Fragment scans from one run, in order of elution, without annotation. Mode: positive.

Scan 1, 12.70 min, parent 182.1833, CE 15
121.094|100 152.059|43 154.078|46
182.184|51

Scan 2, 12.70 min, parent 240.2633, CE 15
97.094|74 115.047|22 128.099|52
129.132|27 148.965|58 153.067|29
154.060|26 182.144|40 193.122|30
196.059|27 199.090|95 212.105|26
213.128|23 214.101|53 240.266|100

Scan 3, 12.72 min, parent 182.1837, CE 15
69.067|43 134.022|22 152.092|32
174.995|100 177.934|12 182.183|43

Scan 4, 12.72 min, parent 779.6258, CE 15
84.075|50 86.088|24 124.030|25
207.142|19 258.104|27 306.904|100
349.153|21 430.999|45 445.815|20
451.672|26 482.795|22 612.340|23
618.960|23 636.049|19 636.311|20
659.107|18 682.485|53 682.642|26
682.653|39 684.056|21 696.842|23
709.674|18 715.776|38 717.928|27
756.189|19 756.508|24 764.953|25
775.700|33

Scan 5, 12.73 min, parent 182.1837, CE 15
98.974|77 100.103|100 137.099|67
146.076|35 176.116|35 182.183|40

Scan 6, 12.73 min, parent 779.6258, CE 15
83.053|40 151.080|45 208.115|40
296.783|89 326.186|37 366.252|42
408.213|58 482.325|57 521.266|41
552.483|44 556.973|38 564.010|43
575.012|55 601.313|48 612.341|75
613.983|51 614.310|40 628.918|38
661.427|46 682.383|44 683.162|44
687.610|90 694.613|59 725.939|100
726.906|44 751.400|40 771.426|58
773.584|48

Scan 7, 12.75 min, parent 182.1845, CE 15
94.058|54 98.953|40 110.065|32
114.092|40 136.075|40 148.068|19
150.036|42 154.077|32 166.058|100

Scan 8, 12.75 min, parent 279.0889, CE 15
53.035|5 78.977|6 110.069|5
119.844|6 122.990|6 128.056|6
133.081|5 149.015|5 152.052|6
154.071|10 171.028|13 173.046|15
177.068|6 178.867|10 184.907|5
200.902|8 201.040|74 202.049|14
202.174|7 218.910|8 218.919|6
222.143|5 226.043|6 237.922|7
243.143|7 251.041|7 263.159|9
279.089|100

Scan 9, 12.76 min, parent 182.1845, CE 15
86.090|36 124.991|47 155.055|58
167.025|100 167.055|88 168.044|92

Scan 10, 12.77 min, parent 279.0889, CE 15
78.033|6 106.066|10 122.990|5
128.051|19 128.056|3 129.060|19
134.087|13 135.092|14 145.060|14
149.015|7 158.090|6 171.030|9
172.031|10 173.043|35 174.086|6
180.887|9 180.893|9 183.027|18
192.139|5 201.035|27 201.040|81
202.045|37 218.909|19 224.090|7
241.064|18 244.908|8 262.150|9
279.091|100

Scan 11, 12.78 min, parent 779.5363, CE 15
75.924|51 84.072|51 98.051|28
130.044|39 151.076|32 169.095|30
197.042|45 226.052|31 226.120|28
231.101|34 340.146|28 358.217|31
423.236|51 465.241|33 509.450|32
523.289|33 570.347|52 571.813|32
658.971|29 682.402|100 682.641|41
700.857|34 718.926|33 739.393|47
760.646|36 762.965|31 764.947|28
771.932|66

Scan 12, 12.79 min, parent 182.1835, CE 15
106.057|52 144.151|36 146.089|100
151.018|64 165.094|52 167.056|81

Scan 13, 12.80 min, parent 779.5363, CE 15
74.054|29 104.045|23 129.046|19
129.095|26 175.066|21 185.084|70
187.139|34 187.145|21 193.123|30
262.159|23 366.151|23 430.264|22
474.773|19 487.754|100 567.389|32
574.675|21 640.425|28 640.908|25
645.371|34 652.800|19 678.145|27
682.418|19 691.230|32 700.746|31
732.433|24 740.442|38 764.360|21
772.185|49

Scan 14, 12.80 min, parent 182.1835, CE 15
106.055|38 117.062|79 121.029|41
124.066|39 124.991|61 124.998|55
128.025|81 138.104|69 150.084|100

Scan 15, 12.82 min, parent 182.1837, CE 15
93.046|49 97.062|12 102.916|17
136.044|20 182.181|100

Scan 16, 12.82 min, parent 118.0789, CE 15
77.980|41 118.077|100 118.080|53

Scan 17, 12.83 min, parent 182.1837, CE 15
81.026|50 84.080|29 93.049|50
106.058|26 122.087|62 146.961|48
155.051|36 165.063|100 165.974|72
182.185|60

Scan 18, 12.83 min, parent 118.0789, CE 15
61.300|95 118.077|100

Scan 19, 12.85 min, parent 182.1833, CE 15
76.987|18 83.077|31 93.051|35
98.977|35 122.088|20 152.916|45
167.121|18 182.186|100

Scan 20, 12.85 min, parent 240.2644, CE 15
116.922|30 122.051|18 123.048|20
143.073|14 148.064|30 179.092|24
181.064|13 194.058|20 232.273|71
240.263|100

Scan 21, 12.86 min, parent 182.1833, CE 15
119.060|35 120.074|45 166.078|23
167.073|23 182.185|100

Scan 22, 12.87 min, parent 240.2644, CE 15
95.065|16 130.060|13 143.190|26
164.940|12 170.027|9 196.092|31
204.132|21 204.142|13 206.144|11
240.262|100

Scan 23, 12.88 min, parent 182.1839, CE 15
84.072|35 91.034|34 95.053|32
98.977|34 106.955|50 114.028|50
118.071|41 122.948|20 124.948|38
165.133|34 168.042|19 173.002|69
182.185|100

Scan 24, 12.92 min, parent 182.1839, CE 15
83.041|24 92.049|26 124.992|27
128.055|53 165.062|21 182.183|100

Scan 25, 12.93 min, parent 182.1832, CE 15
71.051|47 105.985|50 136.965|26
139.046|27 164.112|54 178.208|21
182.181|100

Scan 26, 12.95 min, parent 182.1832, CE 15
67.047|77 95.053|49 124.995|100
170.827|66 182.186|26

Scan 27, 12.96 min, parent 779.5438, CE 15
62.998|46 86.088|43 183.108|39
185.049|49 212.135|46 331.222|48
359.693|71 463.743|51 464.753|46
508.002|55 513.094|41 514.828|40
542.801|50 577.839|49 596.836|44
597.680|45 607.932|61 617.903|60
651.420|39 659.909|100 661.913|72
678.738|58 703.644|54 722.903|71
726.239|63 744.168|100 744.436|48
753.490|56

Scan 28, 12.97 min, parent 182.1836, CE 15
126.122|34 140.047|19 149.017|24
153.064|53 169.826|79 182.180|100

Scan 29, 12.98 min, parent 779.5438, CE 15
86.090|46 110.064|46 129.095|32
136.068|32 178.126|33 197.123|31
354.181|32 358.193|28 365.365|31
434.275|50 550.063|38 571.681|50
589.875|38 609.896|83 619.335|36
624.029|52 655.393|28 671.076|35
674.877|54 679.249|35 709.731|38
715.033|49 725.933|93 743.613|100
769.305|32 772.182|76 776.201|34
776.581|37

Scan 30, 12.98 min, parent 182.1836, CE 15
71.052|38 80.041|22 100.104|57
106.057|100 119.077|57 141.040|24
168.042|53

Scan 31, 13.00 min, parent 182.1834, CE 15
69.037|39 97.953|66 120.072|40
129.036|22 149.062|27 158.822|58
167.064|28 173.172|25 174.945|54
182.184|100

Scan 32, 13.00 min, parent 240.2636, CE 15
105.062|17 109.068|16 116.050|9
121.067|10 126.065|10 134.066|19
140.100|8 140.959|11 155.081|11
156.049|10 158.016|10 163.064|7
215.094|13 240.265|100

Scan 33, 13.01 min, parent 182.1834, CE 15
55.045|57 74.052|26 125.030|34
135.049|34 182.184|100

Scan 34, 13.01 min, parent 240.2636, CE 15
83.079|10 87.978|15 98.089|19
107.061|15 110.089|9 137.052|7
138.120|11 171.108|7 172.031|16
177.100|13 178.073|12 200.070|32
205.076|8 214.101|8 221.156|19
240.264|100

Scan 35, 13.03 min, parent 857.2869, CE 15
86.088|35 101.064|21 139.079|27
223.973|48 332.212|18 358.170|18
614.573|19 616.417|24 644.875|23
688.936|21 690.432|18 701.573|20
726.960|19 755.383|28 771.814|26
774.327|41 778.447|18 787.410|29
789.367|20 791.016|21 817.174|27
822.710|23 833.992|31 834.071|25
837.061|35 843.515|100 854.038|31
857.288|28

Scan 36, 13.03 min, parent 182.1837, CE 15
98.978|50 100.104|97 102.959|100
138.010|66 182.181|47

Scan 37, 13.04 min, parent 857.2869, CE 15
149.072|29 319.215|25 364.241|38
383.160|25 386.186|29 426.214|21
431.844|20 444.226|21 481.282|30
598.199|25 661.918|20 667.714|100
668.924|30 683.142|26 684.336|22
695.799|39 700.088|27 736.174|33
736.751|34 786.884|28 790.492|27
801.383|39 817.229|60 817.467|59
833.357|61 834.678|26 835.735|21
853.852|43

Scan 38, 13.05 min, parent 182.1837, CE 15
164.037|100 182.183|44

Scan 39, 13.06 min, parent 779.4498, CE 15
99.965|100 120.073|21 240.183|61
245.161|35 351.185|22 361.290|30
426.236|22 432.275|37 558.857|22
576.201|27 585.630|44 627.169|38
635.372|32 666.398|38 697.666|43
711.544|38 714.274|34 733.417|38
736.822|24 737.054|39 737.408|24
742.113|22 743.631|43 750.483|34
752.845|26 756.696|35 763.351|25
774.861|31

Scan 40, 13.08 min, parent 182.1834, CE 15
115.045|65 124.994|53 142.029|53
147.010|37 150.028|100 150.119|39
157.015|78

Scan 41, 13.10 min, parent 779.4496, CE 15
86.088|26 185.006|36 227.092|34
240.168|30 257.012|41 282.102|31
322.097|36 443.254|28 478.192|38
496.178|37 520.250|28 535.779|45
602.351|32 632.266|56 652.906|60
654.321|29 677.962|48 678.391|43
682.410|57 682.890|65 690.617|41
725.525|29 728.059|42 734.179|49
738.161|100 751.958|35 772.285|55
773.494|28

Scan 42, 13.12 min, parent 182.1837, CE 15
93.035|50 106.060|100 153.109|55
182.183|63

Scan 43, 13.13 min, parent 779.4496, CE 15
84.074|39 129.094|43 130.100|23
212.137|19 250.150|33 267.160|18
302.139|28 337.150|28 373.189|18
461.217|20 463.261|20 476.236|23
483.323|20 492.254|24 494.239|18
520.986|43 522.294|16 542.237|32
612.906|20 620.311|20 644.398|17
662.997|20 682.404|100 708.887|16
726.432|22 731.969|19 767.454|26
768.491|32

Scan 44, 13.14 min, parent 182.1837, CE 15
106.053|33 124.068|45 131.067|100
131.076|31 155.109|56 182.184|95

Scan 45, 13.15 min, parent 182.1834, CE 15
73.039|13 94.056|21 106.056|24
106.059|7 123.080|17 165.098|12
182.184|100

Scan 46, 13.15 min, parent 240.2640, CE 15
95.074|5 124.056|8 124.069|13
140.117|13 152.100|8 157.031|9
163.037|7 164.941|9 164.990|23
186.969|6 201.134|11 202.895|5
204.130|6 212.021|7 225.082|10
228.071|8 229.081|12 240.264|100

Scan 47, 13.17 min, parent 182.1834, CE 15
81.063|36 96.072|36 101.108|50
104.063|33 105.037|22 110.064|26
127.041|61 139.077|20 182.184|100

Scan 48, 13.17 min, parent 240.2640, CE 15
70.058|16 91.046|24 162.058|17
190.995|23 192.992|9 205.093|17
212.104|21 225.036|9 235.228|11
240.264|100

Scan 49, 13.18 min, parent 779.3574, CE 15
102.046|46 187.140|28 209.047|32
268.222|39 350.944|35 379.167|28
424.252|23 516.552|26 576.538|32
619.460|26 634.501|52 634.818|32
640.722|100 654.388|42 670.850|28
672.726|24 678.898|30 682.651|86
685.413|28 726.853|41 727.386|28
746.178|78 757.445|24 759.763|27
760.607|24 772.690|44 777.158|56
777.694|24

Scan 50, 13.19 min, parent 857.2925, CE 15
129.093|28 197.122|42 205.093|41
243.073|40 332.718|28 476.242|36
509.208|30 536.665|42 567.535|44
572.618|40 625.586|28 643.169|60
666.356|32 678.403|32 718.583|32
744.031|62 760.475|28 770.931|32
774.336|100 779.073|40 781.469|29
787.455|69 799.375|52 808.637|30
833.724|31 838.075|30 839.512|30
840.459|30

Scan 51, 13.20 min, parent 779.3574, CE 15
84.073|34 142.099|34 143.109|23
195.104|23 240.132|25 287.717|27
309.155|33 440.889|22 442.230|31
540.283|37 546.326|44 565.023|100
587.662|56 607.211|22 630.263|25
639.408|27 647.164|33 676.889|51
682.648|49 682.888|38 682.907|54
684.040|33 685.051|51 731.412|24
741.875|25 743.649|26 751.341|50
765.167|22

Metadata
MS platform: Waters SYNAPT G2-S
